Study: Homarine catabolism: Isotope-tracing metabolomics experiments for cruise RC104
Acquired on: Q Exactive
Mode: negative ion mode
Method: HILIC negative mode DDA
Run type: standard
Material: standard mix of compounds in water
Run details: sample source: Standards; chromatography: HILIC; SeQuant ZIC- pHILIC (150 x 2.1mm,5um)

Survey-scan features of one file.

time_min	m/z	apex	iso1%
14.49	316.9013	1.1e4	-
14.51	212.1324	3.6e4	-
14.51	221.1541	1.5e4	-
14.51	275.8909	1.4e4	-
14.51	146.9649	1.2e4	-
14.51	146.0542	1.1e4	-
14.53	220.9160	1.8e4	-
14.53	61.0038	1.5e4	-
14.53	224.9271	1.2e4	-
14.56	61.0170	6.3e4	-
14.56	211.9121	2.0e4	-
14.56	69.0081	1.2e4	-
14.58	134.9598	2.1e4	-
14.58	355.0250	1.9e4	-
14.58	667.0646	1.9e4	-
14.60	344.0401	6.7e4	25
14.60	105.9347	4.0e4	-
14.60	84.0190	1.8e4	-
14.60	216.0884	1.5e4	-
14.62	305.0687	4.9e4	-
14.62	121.0282	2.9e4	-
14.62	218.9425	1.9e4	-
14.62	80.9155	1.2e4	-
14.66	178.9498	4.4e4	-
14.66	79.9561	4.0e4	-
14.66	107.9329	2.1e4	-
14.66	363.0136	1.9e4	-
14.66	236.9409	1.7e4	-
14.66	221.1541	1.2e4	-
14.68	121.0506	3.9e4	-
14.68	88.9867	3.6e4	-
14.68	160.9517	3.0e4	-
14.68	192.9093	2.8e4	-
14.68	690.0906	2.3e4	-
14.68	172.0620	2.0e4	-
14.71	61.0015	2.0e4	-
14.71	194.9274	1.9e4	-
14.71	212.2376	1.7e4	-
14.73	121.0283	3.2e4	-
14.73	97.9582	2.7e4	-
14.73	276.8798	2.0e4	-
14.73	116.0340	1.6e4	-
14.73	107.0367	1.3e4	-
14.73	135.0301	1.3e4	-
14.73	158.0714	1.2e4	-
14.75	211.2803	4.6e4	-
14.75	98.9631	2.5e4	-
14.75	156.9385	2.5e4	-
14.75	98.9655	1.7e4	-
14.75	178.9293	1.2e4	-
14.75	157.0108	1.1e4	-
14.75	143.0703	1.1e4	-
14.77	194.9299	6.5e4	-
14.77	216.9090	2.0e4	-
14.77	232.8741	1.7e4	-
14.77	61.0069	1.3e4	-
14.77	258.8818	1.3e4	-
14.77	128.9669	1.3e4	-
14.79	121.0508	6.6e4	-
14.79	176.9318	6.4e4	-
14.79	177.0774	3.9e4	-
14.79	216.8961	2.5e4	-
14.79	144.0556	2.4e4	-
14.79	252.9211	2.3e4	-
14.79	238.8784	2.2e4	-
14.79	202.0728	2.1e4	-
14.79	201.0774	1.9e4	-
14.79	158.9336	1.9e4	-
14.79	147.0302	1.6e4	-
14.79	284.8760	1.6e4	-
14.79	250.9005	1.6e4	-
14.79	226.8852	1.5e4	-
14.79	100.0027	1.4e4	-
14.79	156.0557	1.2e4	-
14.82	196.9276	2.0e4	-
14.82	117.0909	1.8e4	-
14.82	203.0931	1.6e4	-
14.84	210.9075	5.7e4	-
14.84	61.0360	3.3e4	-
14.84	234.9228	3.0e4	-
14.84	268.8987	2.3e4	-
14.84	308.8912	1.9e4	-
14.84	174.0663	1.3e4	-
14.84	63.9913	1.3e4	-
14.84	121.0031	1.2e4	-
14.86	131.0351	4.9e4	-
14.86	76.9868	2.0e4	-
14.86	69.0081	1.8e4	-
14.86	292.9136	1.6e4	-
14.86	195.9306	1.4e4	-
14.86	191.0566	1.4e4	-
14.88	111.0075	1.4e4	-
14.88	94.0034	1.3e4	-
14.88	164.0818	1.2e4	-
14.88	96.9836	1.1e4	-
14.90	121.0283	2.4e4	-
14.90	242.9042	1.8e4	-
14.95	212.8756	1.3e4	-
14.95	151.0503	1.1e4	-
14.97	230.9992	2.4e4	-
14.97	184.0621	1.4e4	-
14.97	61.0033	1.4e4	-
14.99	126.9876	2.4e4	-
15.01	212.9885	5.9e4	-
15.01	121.0282	2.8e4	-
15.01	61.0256	1.9e4	-
15.01	192.9754	1.2e4	-
15.03	264.9429	1.6e4	-
15.03	211.0666	1.2e4	-
15.03	295.8873	1.2e4	-
15.03	95.9748	1.1e4	-
15.06	92.9661	1.5e4	-
15.06	264.9279	1.1e4	-
15.08	121.0507	5.5e4	-
15.08	211.2806	4.2e4	-
15.08	174.9735	3.1e4	-
15.08	90.0085	2.7e4	-
15.08	356.8940	1.4e4	-
15.08	92.0322	1.4e4	-
15.08	160.9484	1.2e4	-
15.10	131.0352	6.6e4	-
15.10	216.0884	1.6e4	-
15.10	322.9183	1.5e4	-
15.10	240.9460	1.4e4	-
15.10	183.0669	1.4e4	-
15.10	164.0820	1.3e4	-
15.10	216.9304	1.2e4	-
15.12	212.0173	3.9e4	-
15.14	257.9473	1.8e4	-
15.14	346.8773	1.2e4	-
15.17	135.9815	1.6e4	-
15.17	103.9189	1.1e4	-
15.21	211.2802	4.6e4	-
15.21	245.9135	2.4e4	-
15.21	638.0310	1.4e4	-
15.21	286.8883	1.4e4	-
15.21	282.8978	1.1e4	-
15.23	211.9116	2.0e4	-
15.23	262.9016	1.7e4	-
15.23	194.9299	1.7e4	-
15.25	200.0935	1.3e4	-
15.25	221.1541	1.3e4	-
15.27	151.0615	1.1e4	-
15.30	166.9647	4.5e4	-
15.30	220.9160	1.9e4	-
15.30	211.9130	1.6e4	-
15.32	212.8730	4.3e4	-
15.32	182.9549	1.9e4	-
15.32	181.9581	1.2e4	-
15.34	93.9717	3.1e4	-
15.34	117.0194	2.5e4	-
15.34	135.0301	1.8e4	-
15.34	104.0241	1.7e4	-
15.34	201.0775	1.5e4	-
15.34	184.0621	1.4e4	-
15.34	174.0776	1.3e4	-
15.34	204.0883	1.2e4	-
15.36	121.0283	3.2e4	-
15.36	146.0713	2.6e4	-
15.36	283.8799	1.5e4	-
15.36	190.9423	1.3e4	-
15.36	185.0825	1.3e4	-
15.38	254.9261	1.1e4	-
15.40	121.0508	6.3e4	-
15.40	338.8958	2.0e4	-
15.40	273.9250	1.6e4	-
15.40	135.0665	1.5e4	-
15.40	147.0302	1.4e4	-
15.42	214.9332	5.0e4	-
15.42	230.9669	2.3e4	-
15.42	146.9649	1.6e4	-
15.42	190.9514	1.2e4	-
15.44	150.9584	4.5e4	-
15.44	173.9768	3.0e4	-
15.44	265.9099	2.8e4	-
15.44	241.9230	1.3e4	-
15.44	178.0614	1.3e4	-
15.47	149.9617	4.1e4	-
15.47	304.9202	1.1e4	-
15.49	212.1232	1.7e4	-
15.49	306.8997	1.4e4	-
15.49	135.0347	1.2e4	-
15.49	151.0504	1.1e4	-
15.51	203.9284	1.7e4	-
15.53	211.2803	4.1e4	-
15.53	61.9980	2.8e4	-
15.53	121.0282	2.3e4	-
15.53	322.9182	1.6e4	-
15.53	92.9743	1.2e4	-
15.53	193.0725	1.1e4	-
15.56	61.0032	1.7e4	-
15.56	275.8910	1.6e4	-
15.56	199.1696	1.6e4	-
15.58	192.9718	3.3e4	-
15.58	211.9118	2.4e4	-
15.58	274.9092	2.2e4	-
15.58	122.0236	1.3e4	-
15.58	239.9491	1.2e4	-
15.58	84.0271	1.1e4	-
15.60	94.9630	4.2e4	-
15.62	324.8827	1.7e4	-
15.62	154.9802	1.2e4	-
15.62	262.9075	1.2e4	-
15.62	61.0022	1.2e4	-
15.64	61.0204	1.5e4	-
15.64	304.9203	1.2e4	-
15.66	212.2371	3.4e4	-
15.66	208.9493	3.3e4	-
15.66	274.9218	2.3e4	-
15.66	312.8750	1.6e4	-
15.66	210.9734	1.2e4	-
15.68	244.9032	2.0e4	-
15.71	191.0932	1.5e4	-
15.71	191.0567	1.2e4	-
15.71	158.0714	1.1e4	-
15.71	178.0615	1.1e4	-
15.75	183.0668	1.5e4	-
15.75	123.9008	1.4e4	-
15.75	193.9635	1.2e4	-
15.75	284.9421	1.2e4	-
15.77	298.9033	2.0e4	-
15.77	76.0027	2.0e4	-
15.77	147.0302	1.6e4	-
15.77	199.9564	1.5e4	-
15.77	153.9833	1.3e4	-
15.77	172.0507	1.1e4	-
15.80	212.0175	3.8e4	-
15.80	262.9012	2.3e4	-
15.80	295.8872	1.7e4	-
15.80	200.9531	1.6e4	-
15.81	241.8948	1.5e4	-
15.85	216.0761	1.2e4	-
15.88	93.0081	5.5e4	-
15.88	150.9584	3.6e4	-
15.88	133.0396	2.6e4	-
15.88	61.1151	2.6e4	-
15.88	76.9867	2.2e4	-
15.88	237.1241	1.9e4	-
15.88	61.0257	1.6e4	-
15.88	176.0458	1.6e4	-
15.88	128.0341	1.3e4	-
15.92	88.0027	1.4e4	-
15.92	117.0908	1.1e4	-
15.95	185.0825	2.2e4	-
15.95	274.9091	2.0e4	-
15.95	228.0885	2.0e4	-
15.95	107.0367	1.7e4	-
15.95	151.0502	1.7e4	-
15.95	212.0260	1.4e4	-
15.95	304.8863	1.4e4	-
15.95	316.9014	1.2e4	-
15.95	196.0622	1.1e4	-
15.95	194.9052	1.1e4	-
15.97	111.0551	6.8e4	-
15.97	198.0780	3.0e4	-
15.97	146.0713	3.0e4	-
15.97	152.0456	3.0e4	-
15.97	135.0301	2.2e4	-
15.97	158.0715	1.3e4	-
15.99	121.0283	3.1e4	-
15.99	142.9621	2.7e4	-
15.99	137.0458	2.2e4	-
15.99	132.0193	1.6e4	-
15.99	159.0302	1.5e4	-
15.99	126.0297	1.4e4	-
16.02	280.9054	4.7e4	-
16.02	211.2801	3.8e4	-
16.02	256.8904	3.6e4	-
16.02	133.0315	2.8e4	-
16.02	172.9163	1.6e4	-
16.02	236.9145	1.4e4	-
16.04	61.0143	2.8e4	-
16.04	265.9098	2.5e4	-
16.04	87.0075	2.0e4	-
16.04	264.9278	1.7e4	-
16.04	230.1043	1.1e4	-
16.06	91.0208	5.3e4	-
16.06	61.0359	3.7e4	-
16.06	212.1326	2.8e4	-
16.06	283.8798	2.2e4	-
16.06	166.9565	1.8e4	-
16.06	96.9960	1.3e4	-
16.06	109.0759	1.2e4	-
16.08	254.9261	1.1e4	-
16.10	134.0712	4.2e4	-
16.10	116.0242	3.9e4	-
16.10	135.0665	2.4e4	-
16.10	129.0294	1.6e4	-
16.10	115.0137	1.5e4	-
16.10	67.0288	1.5e4	-
16.10	141.0295	1.3e4	-
16.13	117.0446	1.2e4	-
16.15	212.0186	2.5e4	-
16.15	346.8771	1.5e4	-
16.17	150.9584	3.8e4	-
16.17	174.0664	2.2e4	-
16.17	76.0027	2.1e4	-
16.17	122.0236	1.5e4	-
16.17	176.0569	1.4e4	-
16.17	63.9913	1.3e4	-
16.17	94.0398	1.2e4	-
16.17	162.0300	1.2e4	-
16.17	199.9564	1.1e4	-
16.19	171.0668	6.3e4	-
16.19	222.9144	4.3e4	-
16.19	147.0553	1.4e4	-
16.19	142.0400	1.4e4	-
16.19	139.9745	1.2e4	-
16.19	149.0540	1.2e4	-
16.22	98.9656	1.7e4	-
16.22	95.0602	1.5e4	-
16.22	128.0341	1.4e4	-
16.22	211.0731	1.3e4	-
16.22	90.9322	1.2e4	-
16.24	211.2801	5.0e4	-
16.24	89.0132	2.9e4	-
16.24	164.0820	1.7e4	-
16.24	148.0618	1.1e4	-
16.24	61.0097	1.1e4	-
16.26	164.9385	4.1e4	-
16.26	212.0255	1.5e4	-
16.26	264.9428	1.2e4	-
16.28	211.9123	2.4e4	-
16.28	193.0725	1.8e4	-
16.28	200.0934	1.7e4	-
16.28	151.0503	1.7e4	-
16.28	258.9440	1.7e4	-
16.28	157.0108	1.5e4	-
16.28	156.0405	1.4e4	-
16.28	149.0346	1.4e4	-
16.28	115.0290	1.4e4	-
16.28	221.1541	1.4e4	-
16.28	141.0659	1.3e4	-
16.28	181.9581	1.1e4	-
16.30	61.0032	1.8e4	-
16.30	182.9548	1.5e4	-
16.30	103.9189	1.1e4	-
16.32	61.0262	1.5e4	-
16.32	187.9300	1.1e4	-
16.35	212.0175	3.2e4	-
16.35	112.0392	2.1e4	-
16.35	203.0931	1.5e4	-
16.37	220.9160	2.6e4	-
16.37	212.1326	2.6e4	-
16.39	543.9527	3.0e4	-
16.41	211.2806	4.1e4	-
16.44	121.0283	2.9e4	-
16.44	271.4727	1.9e4	-
16.44	205.0727	1.2e4	-
16.44	112.9980	1.2e4	-
16.46	61.0359	2.9e4	-
16.48	241.8948	1.7e4	-
16.48	107.0367	1.6e4	-
16.48	176.0458	1.2e4	-
16.50	314.8810	3.1e4	-
16.50	199.1697	1.6e4	-
16.50	292.9234	1.5e4	-
16.50	96.9835	1.5e4	-
16.52	200.9531	1.1e4	-
16.54	126.0297	1.6e4	-
16.54	181.9580	1.3e4	-
16.54	146.9650	1.3e4	-
16.54	95.9748	1.2e4	-
16.57	173.0824	3.1e4	-
16.57	107.9329	1.5e4	-
16.57	239.9493	1.1e4	-
16.58	249.1454	4.3e4	-
16.58	332.9034	1.2e4	-
16.58	157.0109	1.1e4	-
16.61	128.0705	5.2e4	-
16.61	187.1445	3.4e4	-
16.61	61.0035	1.8e4	-
16.61	272.9170	1.3e4	-
16.61	72.0078	1.3e4	-
16.61	262.9012	1.2e4	-
16.61	88.0027	1.2e4	-
16.61	210.9735	1.2e4	-
16.63	212.1325	2.9e4	-
16.63	117.9275	2.1e4	-
16.63	192.9753	1.7e4	-
16.63	61.0018	1.5e4	-
16.63	194.9605	1.1e4	-
16.65	99.9245	5.8e4	-
16.65	110.0235	2.1e4	-
16.65	203.9283	1.9e4	-
16.65	211.0666	1.3e4	-
16.67	131.0351	5.9e4	-
16.67	143.9146	5.8e4	-
16.67	100.0027	1.8e4	-
16.67	115.0137	1.6e4	-
16.69	63.9913	1.5e4	-
16.69	264.9278	1.1e4	-
16.71	172.9695	7.0e4	-
16.73	65.9972	5.2e4	-
16.73	176.0821	1.6e4	-
16.73	221.1541	1.2e4	-
16.76	61.0168	5.3e4	-
16.76	245.9136	2.7e4	-
16.76	211.0622	1.1e4	-
16.78	179.0566	2.0e4	-
